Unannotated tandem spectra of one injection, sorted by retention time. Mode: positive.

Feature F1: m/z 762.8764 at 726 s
m=117.098;h=5.3
m=409.268;h=5.8
m=438.291;h=7.9
m=447.295;h=5.4
m=467.311;h=6.9
m=496.333;h=7.4
m=744.846;h=24.1
m=745.183;h=21.2
m=745.517;h=10.0
m=759.523;h=78.4
m=759.857;h=100.0
m=760.191;h=72.5
m=760.527;h=37.3
m=760.862;h=14.8

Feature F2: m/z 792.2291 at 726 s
m=117.098;h=98.9
m=175.138;h=71.1
m=233.180;h=53.4
m=409.272;h=53.9
m=447.296;h=54.9
m=453.298;h=69.1
m=467.310;h=72.7
m=482.315;h=75.9
m=496.329;h=52.3
m=511.340;h=54.9
m=525.352;h=57.4
m=744.847;h=100.0
m=745.184;h=93.8
m=745.516;h=68.3

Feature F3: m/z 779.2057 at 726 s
m=117.097;h=6.5
m=389.253;h=5.0
m=431.283;h=6.6
m=438.292;h=7.0
m=447.296;h=6.5
m=460.301;h=6.1
m=489.324;h=8.9
m=496.333;h=5.1
m=505.336;h=5.0
m=679.459;h=5.6
m=759.522;h=9.4
m=759.858;h=10.0
m=760.197;h=6.6
m=779.205;h=100.0

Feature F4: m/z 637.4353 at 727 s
m=158.969;h=5.4
m=226.956;h=13.4
m=409.273;h=8.4
m=438.290;h=6.9
m=447.292;h=5.9
m=467.312;h=9.3
m=496.332;h=7.3
m=554.380;h=7.1
m=633.927;h=7.9
m=634.175;h=19.5
m=634.427;h=26.9
m=634.680;h=14.5
m=634.925;h=8.8
m=637.434;h=100.0

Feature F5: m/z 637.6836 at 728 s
m=226.955;h=7.2
m=380.253;h=10.1
m=409.269;h=6.0
m=438.289;h=6.5
m=467.314;h=9.2
m=496.332;h=7.7
m=497.326;h=6.0
m=525.353;h=7.4
m=554.381;h=8.1
m=583.388;h=6.1
m=634.173;h=14.0
m=634.428;h=15.2
m=634.684;h=11.7
m=637.684;h=100.0

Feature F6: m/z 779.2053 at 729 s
m=117.097;h=6.5
m=175.138;h=4.7
m=409.270;h=6.6
m=433.280;h=5.1
m=438.291;h=6.5
m=460.303;h=4.8
m=467.311;h=7.2
m=489.326;h=6.2
m=496.332;h=5.7
m=518.348;h=5.7
m=554.376;h=4.7
m=679.459;h=5.0
m=759.524;h=4.8
m=779.205;h=100.0

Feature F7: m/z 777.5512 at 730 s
m=175.138;h=95.6
m=431.283;h=96.0
m=433.279;h=72.6
m=438.290;h=100.0
m=447.295;h=93.2
m=460.304;h=73.4
m=467.311;h=73.9
m=489.324;h=71.9
m=496.333;h=82.6
m=525.351;h=73.6
m=547.365;h=72.7
m=774.200;h=72.1
m=774.533;h=86.5
m=774.868;h=77.6

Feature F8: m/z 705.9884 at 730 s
m=115.082;h=43.9
m=117.097;h=68.7
m=157.131;h=46.2
m=175.134;h=51.8
m=226.956;h=43.7
m=409.267;h=42.1
m=489.326;h=53.2
m=496.334;h=57.5
m=670.703;h=42.7
m=703.464;h=72.0
m=703.719;h=100.0
m=703.972;h=87.8
m=704.227;h=66.6
m=704.478;h=79.8

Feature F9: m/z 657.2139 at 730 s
m=396.244;h=64.4
m=409.271;h=98.8
m=438.287;h=100.0
m=447.292;h=62.2
m=467.306;h=79.3
m=489.323;h=74.5
m=496.334;h=68.3
m=496.833;h=86.7
m=512.326;h=74.7
m=525.354;h=92.9
m=541.358;h=73.2
m=554.372;h=81.1
m=637.436;h=93.6
m=653.409;h=65.9

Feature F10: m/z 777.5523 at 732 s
m=117.097;h=65.5
m=175.138;h=89.7
m=402.260;h=50.1
m=431.282;h=54.1
m=438.291;h=51.6
m=447.297;h=58.7
m=467.309;h=62.2
m=489.325;h=64.3
m=505.339;h=49.3
m=525.357;h=50.9
m=759.522;h=52.1
m=774.198;h=55.9
m=774.535;h=97.0
m=774.866;h=100.0

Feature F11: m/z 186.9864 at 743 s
m=57.944;h=4.4
m=59.939;h=2.7
m=84.967;h=3.7
m=93.963;h=2.6
m=102.963;h=4.3
m=116.978;h=100.0
m=117.985;h=21.4
m=118.973;h=53.9
m=119.980;h=16.3
m=120.971;h=7.8
m=126.973;h=15.8
m=127.982;h=5.2
m=128.969;h=8.4
m=148.966;h=4.1

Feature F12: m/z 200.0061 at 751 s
m=84.968;h=3.1
m=107.003;h=3.5
m=125.013;h=4.8
m=132.972;h=3.1
m=138.972;h=4.5
m=140.970;h=8.4
m=150.964;h=5.6
m=156.983;h=5.3
m=158.980;h=34.9
m=168.977;h=3.1
m=174.994;h=20.7
m=176.990;h=100.0
m=177.989;h=4.5
m=195.000;h=40.6

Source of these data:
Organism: Mus musculus
Acquired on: impact
Preparation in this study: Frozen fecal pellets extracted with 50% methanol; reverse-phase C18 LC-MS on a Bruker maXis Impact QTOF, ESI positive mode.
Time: day 64 post-infection
Material: feces
Method: LC-MS C18 positive ESI, maXis Impact
Treatment: Trypanosoma cruzi infection (CL+Luc)
Health: Chagas disease (infected)
Infection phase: post
Extract: 50% methanol
Latitude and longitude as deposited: 32.84 N, 117.26 W
Tags: Chagas, fecal, Trypanosoma cruzi
